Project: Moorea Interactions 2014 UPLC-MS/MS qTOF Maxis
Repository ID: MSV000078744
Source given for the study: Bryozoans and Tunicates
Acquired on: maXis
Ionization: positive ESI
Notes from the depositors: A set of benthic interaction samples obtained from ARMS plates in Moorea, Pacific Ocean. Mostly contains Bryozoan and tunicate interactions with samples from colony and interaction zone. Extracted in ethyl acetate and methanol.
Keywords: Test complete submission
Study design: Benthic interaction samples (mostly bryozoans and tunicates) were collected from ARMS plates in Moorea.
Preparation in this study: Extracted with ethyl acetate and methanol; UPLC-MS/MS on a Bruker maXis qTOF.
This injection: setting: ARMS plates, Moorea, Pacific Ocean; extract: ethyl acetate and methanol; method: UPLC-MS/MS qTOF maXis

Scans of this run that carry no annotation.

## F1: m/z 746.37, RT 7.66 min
[73.98]=6,[111.05]=4,[121.20]=5,[124.96]=10,[128.02]=4
[130.25]=4,[145.97]=4,[149.11]=5,[163.96]=9,[184.02]=100
[185.02]=7,[193.99]=5,[208.99]=5,[273.03]=5,[287.11]=5
[298.96]=4,[301.58]=5,[309.03]=4,[318.18]=4,[329.14]=5
[354.17]=4,[365.14]=5,[385.15]=9,[386.16]=7,[418.15]=7
[423.12]=6,[563.36]=19,[564.37]=13,[588.28]=5,[591.58]=5
[607.36]=5,[703.25]=5,[721.21]=5,[744.35]=8,[746.26]=5
[746.36]=7

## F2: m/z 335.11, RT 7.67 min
[61.41]=4,[70.60]=5,[110.06]=4,[119.05]=4,[122.07]=6
[125.84]=5,[127.22]=4,[131.01]=4,[136.07]=4,[137.06]=4
[138.13]=4,[150.04]=4,[163.10]=5,[170.30]=5,[178.07]=4
[178.95]=4,[182.03]=5,[182.07]=4,[193.02]=7,[193.45]=7
[194.02]=5,[195.03]=11,[211.49]=4,[213.70]=4,[221.77]=5
[222.40]=4,[223.85]=4,[224.06]=100,[225.06]=19,[243.04]=11
[249.08]=4,[253.06]=5,[279.04]=4,[284.16]=4,[294.82]=4
[311.09]=4

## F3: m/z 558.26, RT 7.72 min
[104.08]=11,[139.07]=9,[220.86]=12,[225.00]=12,[247.08]=9
[250.07]=9,[253.57]=10,[254.48]=11,[256.18]=100,[257.19]=16
[270.56]=13,[277.06]=10,[278.14]=11,[284.20]=9,[297.20]=9
[304.16]=9,[326.52]=10,[343.09]=17,[349.08]=10,[356.19]=11
[372.08]=14,[376.13]=9,[398.22]=10,[404.65]=13,[430.19]=9
[430.62]=10,[431.85]=12,[439.17]=10,[465.19]=11,[489.10]=10
[501.05]=10,[526.67]=13,[555.15]=13,[558.19]=13,[558.26]=71
[558.37]=21

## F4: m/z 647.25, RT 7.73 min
[117.29]=8,[136.71]=7,[184.01]=7,[187.07]=7,[194.09]=6
[194.82]=7,[197.13]=7,[212.70]=6,[219.02]=6,[223.02]=6
[223.59]=8,[236.75]=6,[251.64]=6,[261.07]=9,[311.12]=11
[313.15]=6,[313.18]=6,[314.18]=7,[315.29]=8,[321.07]=6
[335.11]=100,[336.12]=20,[337.05]=8,[340.06]=6,[343.10]=9
[348.09]=8,[353.09]=6,[359.10]=11,[361.12]=8,[367.06]=6
[415.73]=6,[476.16]=6,[586.99]=7,[617.18]=8,[645.18]=8
[647.25]=8

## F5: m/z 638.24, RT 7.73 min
[49.17]=17,[53.28]=18,[62.23]=17,[107.06]=19,[147.07]=17
[149.08]=17,[150.09]=17,[153.08]=17,[154.96]=25,[155.12]=19
[250.00]=17,[255.94]=17,[259.11]=59,[260.11]=19,[275.10]=47
[276.12]=19,[290.06]=19,[304.16]=27,[307.07]=17,[313.10]=18
[335.12]=23,[353.16]=24,[354.16]=17,[380.16]=19,[392.96]=30
[497.26]=21,[497.41]=19,[525.02]=27,[527.03]=25,[552.10]=17
[581.06]=100,[581.70]=17,[582.06]=22,[635.17]=20,[638.20]=26
[638.25]=17

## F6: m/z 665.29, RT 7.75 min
[45.37]=5,[124.96]=5,[147.02]=4,[169.53]=4,[184.02]=45
[185.02]=9,[204.97]=4,[206.13]=5,[209.77]=4,[221.09]=5
[234.65]=5,[254.16]=6,[261.40]=5,[272.68]=5,[275.00]=5
[293.09]=5,[299.15]=4,[313.04]=5,[323.89]=6,[329.02]=5
[333.17]=5,[335.02]=5,[335.07]=5,[335.11]=100,[336.11]=24
[337.00]=4,[353.15]=8,[355.17]=5,[360.10]=5,[401.92]=5
[449.17]=5,[503.11]=4,[522.34]=5,[523.33]=6,[596.69]=5
[662.36]=5

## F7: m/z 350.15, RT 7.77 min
[52.44]=29,[59.74]=38,[67.91]=26,[109.06]=31,[111.99]=76
[130.96]=100,[138.01]=33,[152.94]=27,[155.82]=30,[160.46]=25
[167.97]=26,[168.90]=26,[172.49]=27,[187.09]=25,[212.57]=30
[217.53]=24,[219.11]=34,[220.11]=25,[222.95]=24,[231.07]=37
[231.56]=27,[235.18]=29,[236.06]=25,[239.16]=32,[239.60]=28
[240.04]=24,[240.07]=30,[260.07]=26,[278.27]=28,[295.10]=36
[311.10]=24,[313.11]=62,[313.17]=52,[322.59]=26,[331.11]=52
[332.11]=27

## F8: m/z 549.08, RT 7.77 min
[57.76]=11,[82.76]=12,[135.49]=11,[140.91]=13,[166.96]=11
[184.02]=16,[242.12]=15,[246.88]=14,[256.59]=13,[264.85]=11
[276.57]=10,[300.83]=10,[307.02]=11,[321.64]=11,[335.14]=11
[361.10]=10,[363.09]=10,[368.37]=12,[373.13]=11,[379.98]=11
[396.65]=10,[417.10]=11,[431.03]=14,[444.89]=14,[474.05]=11
[491.45]=11,[521.09]=16,[533.09]=26,[534.10]=13,[546.23]=13
[546.30]=17,[546.32]=12,[547.07]=17,[547.34]=14,[549.08]=100
[549.18]=15

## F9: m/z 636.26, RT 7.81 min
[60.09]=12,[86.75]=10,[154.96]=11,[183.00]=10,[203.09]=11
[205.02]=11,[226.88]=10,[238.97]=12,[241.11]=24,[257.09]=27
[259.11]=100,[260.12]=16,[293.19]=15,[295.08]=11,[298.24]=12
[301.35]=11,[304.16]=15,[335.11]=10,[336.91]=11,[345.95]=10
[353.16]=12,[354.16]=10,[355.16]=11,[375.00]=12,[378.16]=47
[388.14]=10,[390.71]=10,[391.18]=10,[392.96]=14,[413.12]=10
[453.16]=11,[525.01]=17,[581.06]=51,[581.13]=12,[582.06]=27
[583.07]=14

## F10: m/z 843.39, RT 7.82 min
[126.02]=45,[156.09]=36,[168.02]=25,[184.02]=100,[185.02]=23
[293.05]=31,[295.96]=36,[302.13]=27,[316.72]=25,[326.40]=37
[330.12]=24,[335.11]=35,[358.20]=24,[385.17]=25,[412.15]=29
[447.14]=23,[451.19]=28,[461.05]=35,[476.60]=33,[491.17]=25
[495.17]=27,[541.91]=27,[558.93]=26,[561.18]=31,[648.59]=33
[652.46]=36,[665.55]=25,[692.31]=27,[748.25]=29,[774.31]=30
[777.20]=29,[783.29]=25,[784.27]=28,[784.98]=24,[802.08]=27
[843.38]=73

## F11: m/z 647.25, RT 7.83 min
[57.36]=24,[107.05]=22,[107.93]=21,[109.07]=19,[168.02]=22
[208.99]=21,[236.08]=19,[277.04]=19,[277.12]=23,[291.10]=19
[305.04]=22,[317.08]=23,[335.12]=100,[336.11]=19,[336.73]=24
[337.02]=25,[346.80]=20,[349.09]=22,[362.16]=19,[366.11]=25
[373.04]=21,[374.11]=21,[430.18]=24,[434.86]=22,[457.25]=20
[474.31]=22,[503.34]=23,[515.22]=20,[520.35]=24,[521.23]=19
[522.46]=23,[529.07]=20,[601.24]=20,[645.21]=22,[647.17]=21
[647.26]=24

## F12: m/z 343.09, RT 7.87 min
[53.03]=55,[93.04]=41,[96.66]=37,[98.95]=55,[109.48]=37
[111.05]=43,[116.02]=41,[118.05]=45,[122.40]=60,[122.97]=46
[124.06]=38,[148.07]=46,[148.98]=43,[151.07]=45,[159.08]=49
[164.97]=41,[168.88]=38,[182.97]=100,[192.99]=45,[203.03]=48
[204.99]=44,[207.03]=54,[210.99]=50,[213.04]=47,[226.07]=51
[232.81]=56,[233.04]=47,[235.07]=43,[245.00]=50,[257.10]=47
[258.02]=57,[277.54]=43,[293.07]=40,[331.11]=39,[343.08]=49
[343.14]=50

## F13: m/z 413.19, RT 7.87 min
[50.79]=9,[71.58]=10,[72.56]=17,[78.97]=12,[87.07]=9
[93.04]=8,[102.61]=10,[117.37]=9,[118.89]=12,[124.96]=9
[126.06]=8,[129.48]=11,[141.94]=9,[149.05]=11,[162.98]=12
[164.10]=9,[169.05]=9,[171.08]=10,[176.09]=11,[184.01]=16
[189.06]=9,[207.96]=11,[210.04]=9,[225.11]=11,[233.22]=11
[285.09]=11,[288.15]=11,[321.20]=9,[328.12]=9,[341.08]=9
[349.09]=10,[355.08]=9,[377.14]=9,[387.12]=9,[395.20]=10
[413.19]=100

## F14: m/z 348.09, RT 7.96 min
[58.58]=10,[83.90]=13,[141.81]=12,[143.57]=16,[169.97]=12
[176.95]=10,[179.09]=12,[183.02]=12,[192.07]=15,[192.97]=10
[193.09]=12,[203.07]=23,[203.12]=10,[206.99]=10,[217.00]=11
[217.41]=16,[219.10]=100,[220.11]=21,[234.83]=11,[243.92]=11
[244.18]=11,[248.55]=14,[255.20]=11,[263.08]=10,[264.92]=15
[265.17]=9,[287.11]=11,[293.11]=10,[313.11]=12,[317.04]=10
[317.07]=18,[324.48]=10,[327.09]=12,[335.05]=16,[336.05]=10
[348.09]=16

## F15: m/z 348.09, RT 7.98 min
[140.01]=56,[143.09]=36,[169.93]=49,[173.10]=53,[179.08]=36
[184.02]=40,[191.09]=50,[210.90]=42,[211.04]=37,[219.11]=100
[220.10]=40,[227.72]=33,[236.06]=45,[238.03]=53,[243.02]=48
[248.07]=34,[253.02]=43,[259.57]=59,[261.10]=39,[279.00]=39
[288.58]=35,[294.07]=64,[294.79]=43,[297.56]=37,[298.06]=52
[307.16]=35,[317.04]=48,[317.09]=34,[323.07]=46,[324.95]=30
[331.16]=62,[335.05]=42,[340.15]=49,[340.97]=29,[343.10]=38
[348.08]=37

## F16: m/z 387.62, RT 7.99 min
[45.03]=39,[70.88]=43,[94.65]=39,[106.40]=40,[116.02]=35
[128.01]=46,[136.89]=40,[143.94]=42,[145.59]=36,[154.89]=29
[157.05]=37,[158.91]=33,[159.07]=41,[177.11]=31,[184.07]=31
[204.02]=31,[204.51]=38,[207.03]=30,[233.03]=33,[244.09]=37
[251.02]=31,[264.02]=33,[277.19]=38,[280.21]=30,[285.06]=33
[312.09]=29,[324.22]=37,[337.03]=32,[339.06]=44,[341.07]=100
[342.06]=87,[343.11]=32,[349.02]=30,[359.08]=91,[360.01]=37
[385.11]=42

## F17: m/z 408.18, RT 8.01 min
[87.72]=49,[93.47]=37,[95.06]=31,[111.48]=34,[120.05]=41
[124.96]=33,[138.48]=34,[147.07]=33,[151.05]=38,[152.02]=37
[156.92]=34,[163.05]=46,[164.06]=39,[167.02]=40,[172.97]=37
[173.51]=35,[176.05]=31,[180.96]=31,[183.98]=37,[184.02]=63
[192.08]=72,[193.04]=43,[202.00]=38,[213.88]=39,[221.11]=66
[239.09]=34,[244.00]=34,[247.08]=32,[253.01]=40,[262.89]=34
[266.11]=33,[337.11]=49,[341.13]=40,[348.18]=34,[356.04]=38
[408.23]=100

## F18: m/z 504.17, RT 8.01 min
[89.73]=26,[90.64]=23,[121.46]=21,[129.05]=27,[138.08]=23
[151.02]=26,[151.10]=21,[154.01]=23,[159.65]=37,[173.99]=21
[181.08]=21,[182.04]=23,[185.08]=29,[197.02]=39,[198.99]=26
[224.06]=29,[233.03]=22,[235.05]=22,[236.05]=30,[249.02]=25
[253.00]=24,[254.06]=24,[255.08]=25,[299.09]=21,[305.07]=35
[324.77]=21,[336.98]=23,[342.53]=28,[371.05]=24,[417.32]=22
[442.17]=31,[444.17]=65,[448.14]=23,[449.12]=24,[502.00]=22
[504.17]=100

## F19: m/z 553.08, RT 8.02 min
[107.93]=19,[115.00]=14,[145.43]=16,[184.02]=15,[188.96]=15
[221.27]=14,[223.03]=13,[239.05]=14,[253.06]=15,[255.06]=16
[269.07]=17,[277.01]=15,[280.06]=14,[281.08]=17,[288.84]=17
[332.01]=15,[332.76]=16,[335.09]=17,[335.13]=13,[345.09]=13
[367.12]=20,[371.09]=13,[378.11]=13,[391.96]=15,[401.44]=14
[402.67]=17,[407.77]=16,[421.18]=15,[489.15]=15,[528.17]=13
[533.08]=14,[550.08]=22,[550.19]=23,[551.10]=20,[551.13]=15
[553.08]=100

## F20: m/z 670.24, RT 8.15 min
[145.38]=39,[215.06]=34,[222.04]=42,[239.05]=38,[244.09]=44
[269.02]=36,[273.09]=36,[273.59]=39,[281.08]=34,[301.12]=65
[315.13]=43,[339.19]=37,[353.19]=45,[360.14]=47,[373.06]=55
[398.64]=42,[402.16]=44,[405.16]=56,[417.15]=37,[418.16]=39
[466.62]=39,[480.85]=35,[491.19]=45,[504.63]=45,[514.56]=47
[530.28]=44,[538.96]=42,[542.59]=58,[589.16]=36,[602.23]=38
[602.34]=35,[614.20]=45,[614.25]=36,[668.18]=39,[670.24]=100
[670.36]=44

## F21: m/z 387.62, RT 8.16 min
[116.52]=55,[123.08]=36,[139.03]=48,[149.74]=35,[180.02]=35
[184.01]=37,[192.90]=28,[195.00]=34,[239.96]=29,[246.09]=29
[247.19]=38,[252.27]=34,[267.21]=35,[271.09]=30,[287.08]=30
[295.97]=32,[298.97]=32,[311.12]=28,[317.07]=33,[319.10]=38
[322.04]=38,[325.10]=30,[331.08]=35,[331.15]=42,[335.07]=33
[341.07]=100,[342.08]=62,[343.08]=44,[355.10]=32,[357.13]=32
[358.04]=36,[373.16]=36,[376.89]=43,[380.15]=35,[382.24]=45
[387.99]=30

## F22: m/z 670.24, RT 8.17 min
[62.53]=22,[117.05]=30,[133.06]=27,[184.02]=49,[203.08]=33
[242.97]=24,[250.10]=22,[269.41]=33,[281.05]=25,[337.17]=26
[351.69]=31,[358.09]=26,[363.23]=24,[369.09]=25,[381.62]=34
[388.10]=24,[389.64]=32,[414.69]=26,[425.60]=24,[429.23]=27
[443.15]=27,[446.17]=29,[505.18]=25,[517.16]=23,[534.21]=33
[535.19]=22,[575.20]=26,[577.27]=22,[593.07]=22,[602.16]=45
[608.26]=23,[629.26]=34,[666.22]=26,[666.31]=24,[667.26]=28
[670.24]=100

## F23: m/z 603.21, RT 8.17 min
[71.27]=22,[131.04]=19,[140.10]=18,[140.92]=20,[145.06]=17
[147.08]=18,[151.56]=19,[155.06]=17,[160.07]=20,[173.08]=17
[176.10]=19,[181.07]=17,[199.10]=24,[222.09]=23,[225.09]=17
[240.02]=37,[261.10]=18,[269.06]=17,[274.05]=23,[275.06]=18
[292.08]=30,[306.15]=18,[307.10]=24,[310.83]=19,[321.11]=27
[323.05]=17,[357.13]=17,[417.18]=18,[501.27]=18,[521.24]=24
[543.20]=33,[544.20]=23,[601.16]=22,[601.26]=21,[603.08]=19
[603.21]=100

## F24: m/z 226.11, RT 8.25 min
[65.82]=65,[74.86]=40,[91.02]=100,[107.06]=51,[115.02]=41
[118.04]=42,[120.28]=35,[131.04]=33,[132.05]=42,[136.90]=41
[190.94]=45

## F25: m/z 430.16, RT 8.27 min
[82.49]=7,[111.48]=8,[117.82]=6,[122.45]=8,[133.06]=7
[134.93]=7,[153.55]=7,[153.99]=9,[163.06]=6,[174.08]=7
[184.01]=6,[186.32]=6,[198.07]=6,[207.88]=6,[215.05]=6
[236.13]=7,[236.56]=5,[253.58]=8,[262.02]=6,[265.61]=6
[300.78]=7,[318.07]=38,[319.07]=14,[321.07]=8,[321.11]=6
[323.14]=7,[341.06]=6,[345.16]=6,[358.13]=7,[363.09]=7
[374.11]=6,[375.13]=6,[397.14]=6,[407.19]=7,[428.10]=6
[430.16]=100

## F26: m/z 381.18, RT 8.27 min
[46.21]=39,[105.04]=79,[108.44]=36,[111.99]=52,[113.96]=42
[117.88]=41,[124.96]=46,[128.92]=44,[130.97]=39,[134.74]=35
[154.91]=37,[164.79]=38,[171.62]=52,[179.92]=43,[183.05]=41
[184.01]=77,[199.09]=43,[206.00]=44,[209.07]=40,[223.08]=40
[234.80]=55,[245.09]=43,[252.10]=40,[265.19]=38,[270.32]=34
[294.10]=44,[295.10]=95,[297.13]=35,[313.10]=37,[323.11]=41
[327.12]=36,[330.92]=36,[331.11]=100,[342.06]=39,[360.21]=36
[381.21]=45

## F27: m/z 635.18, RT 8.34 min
[127.94]=30,[179.06]=38,[200.01]=30,[226.89]=32,[251.01]=88
[258.11]=27,[261.04]=28,[262.06]=27,[274.83]=29,[277.04]=29
[277.09]=27,[305.05]=28,[310.15]=32,[318.10]=33,[334.06]=32
[353.20]=28,[363.07]=35,[433.13]=29,[433.53]=29,[437.02]=32
[444.16]=32,[445.13]=29,[463.08]=32,[464.09]=34,[497.05]=29
[531.08]=29,[547.19]=30,[570.76]=35,[575.17]=59,[617.17]=31
[632.22]=95,[632.72]=28,[633.23]=44,[633.30]=42,[635.17]=100
[635.29]=35

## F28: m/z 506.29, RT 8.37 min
[139.70]=30,[162.71]=25,[163.93]=25,[179.05]=26,[190.44]=28
[200.14]=57,[200.16]=25,[205.02]=33,[206.12]=24,[228.16]=100
[229.57]=37,[237.04]=26,[238.05]=26,[251.02]=32,[252.01]=28
[270.05]=32,[281.91]=35,[284.09]=28,[289.02]=26,[317.23]=29
[319.15]=26,[327.11]=27,[375.21]=35,[393.06]=26,[393.15]=26
[397.05]=26,[417.21]=26,[430.69]=25,[433.15]=28,[443.21]=29
[503.17]=57,[503.23]=34,[504.20]=29,[504.66]=26,[506.19]=28
[506.30]=71

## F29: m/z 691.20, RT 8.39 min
[55.90]=7,[70.25]=8,[99.27]=7,[126.32]=7,[184.02]=100
[185.02]=7,[187.01]=6,[291.13]=8,[297.14]=6,[306.04]=7
[313.18]=8,[321.14]=6,[327.09]=7,[327.12]=11,[329.11]=6
[332.18]=11,[334.06]=6,[366.05]=7,[379.21]=8,[381.18]=15
[387.10]=7,[392.80]=8,[397.21]=6,[403.64]=7,[415.23]=7
[418.74]=7,[483.10]=7,[559.25]=7,[629.20]=9,[630.21]=8
[688.18]=23,[688.22]=8,[689.22]=18,[689.30]=7,[691.19]=24
[691.32]=8

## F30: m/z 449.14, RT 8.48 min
[70.51]=41,[86.97]=41,[104.97]=40,[148.00]=53,[148.02]=47
[154.83]=49,[158.06]=68,[184.02]=48,[187.03]=42,[196.05]=46
[196.95]=41,[201.06]=53,[244.57]=44,[245.08]=44,[252.07]=68
[253.56]=42,[265.18]=50,[282.85]=55,[301.54]=44,[305.13]=42
[323.59]=40,[329.14]=67,[337.08]=46,[340.94]=46,[342.13]=41
[359.12]=39,[359.17]=43,[364.12]=42,[375.10]=42,[381.21]=49
[382.18]=43,[389.22]=45,[447.15]=47,[447.20]=100,[449.15]=39
[449.26]=49
